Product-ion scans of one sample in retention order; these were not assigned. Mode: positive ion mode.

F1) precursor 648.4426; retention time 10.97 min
648.4409|1000
438.2874|13
365.1048|68
216.9254|11
203.0512|18
185.0357|10
158.9649|8
135.0062|12

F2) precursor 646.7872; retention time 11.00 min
587.5520|216
380.2512|199
365.1061|1000
216.9254|305
185.0461|190
158.9641|258
107.9673|167
90.9778|193

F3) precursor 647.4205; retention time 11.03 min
647.4227|1000
409.2704|109
365.1042|344
216.9222|113
158.9641|128

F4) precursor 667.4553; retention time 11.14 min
667.4550|1000
366.1078|32
365.1042|157
226.9537|39
184.8904|39
158.9626|38
135.0028|39
132.9854|32
90.9768|36
80.9476|36

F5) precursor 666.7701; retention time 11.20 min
666.7719|1000
651.4363|80
563.3837|112
467.3124|101
366.1158|103
365.1080|467
226.9532|185
158.9627|221
134.9977|83

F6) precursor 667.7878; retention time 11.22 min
667.7890|1000
651.7775|20
651.4240|12
365.1049|60
226.9509|21
158.9639|35

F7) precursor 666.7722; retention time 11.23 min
666.7720|1000
651.7731|96
651.4381|80
365.1048|476
294.9410|70
226.9476|180

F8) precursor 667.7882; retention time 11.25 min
667.7889|1000
652.1033|12
651.4274|12
447.2904|10
365.1063|65
226.9511|16
216.9248|11
203.0533|13
158.9635|30

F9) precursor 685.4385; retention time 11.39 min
685.4362|1000
226.9507|21
216.9207|25
158.9663|17

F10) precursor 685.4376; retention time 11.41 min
685.4369|1000
671.1201|38
365.1071|58
226.9518|35
200.9522|19
158.9640|42

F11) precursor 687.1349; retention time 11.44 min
687.1349|1000
685.4376|233
670.7772|54
365.1103|33
226.9519|51
158.9631|51

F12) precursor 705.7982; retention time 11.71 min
705.7981|1000
690.7979|95
690.1166|79
365.1077|291
294.9377|95
226.9520|466
203.0545|70
158.9654|291

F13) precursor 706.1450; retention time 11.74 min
706.1446|1000
690.4669|55
365.1092|237
226.9515|398
158.9639|139
90.9773|50

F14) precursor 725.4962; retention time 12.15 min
725.4980|1000
226.9490|113
158.9637|156

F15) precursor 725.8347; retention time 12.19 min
725.8313|1000
226.9482|85
216.9276|71
90.9778|45

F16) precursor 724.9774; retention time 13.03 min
724.9765|67
713.9579|115
712.9581|42
711.9547|313
703.9606|410
702.9645|119
701.9600|1000
683.9612|63
681.9548|77
602.0221|88
582.0173|83

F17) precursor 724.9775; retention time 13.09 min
724.9690|70
713.9503|156
712.9657|75
711.9580|370
704.9484|48
703.9589|417
702.9667|156
701.9613|1000
683.9517|52
681.9570|96
602.0150|53
582.0095|58

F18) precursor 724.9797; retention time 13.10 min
724.9789|56
713.9545|126
712.9590|48
711.9547|291
704.9579|53
703.9615|446
702.9612|156
701.9608|1000
683.9592|84
681.9572|134
663.9424|41
602.0213|48
582.0193|107

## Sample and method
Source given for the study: food metagenome
Acquired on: maXis
Study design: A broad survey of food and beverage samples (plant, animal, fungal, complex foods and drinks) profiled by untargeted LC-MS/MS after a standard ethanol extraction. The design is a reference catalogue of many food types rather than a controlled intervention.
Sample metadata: food category: food_source_plant; setting: solid material, frozen; material: Capn_Crunch; extract: ethanol-water (19:1); method: C18 reverse phase UHPLC, ESI positive, Bruker maXis impact HD
Study: GFOP - Food - Beverage - Data set 1
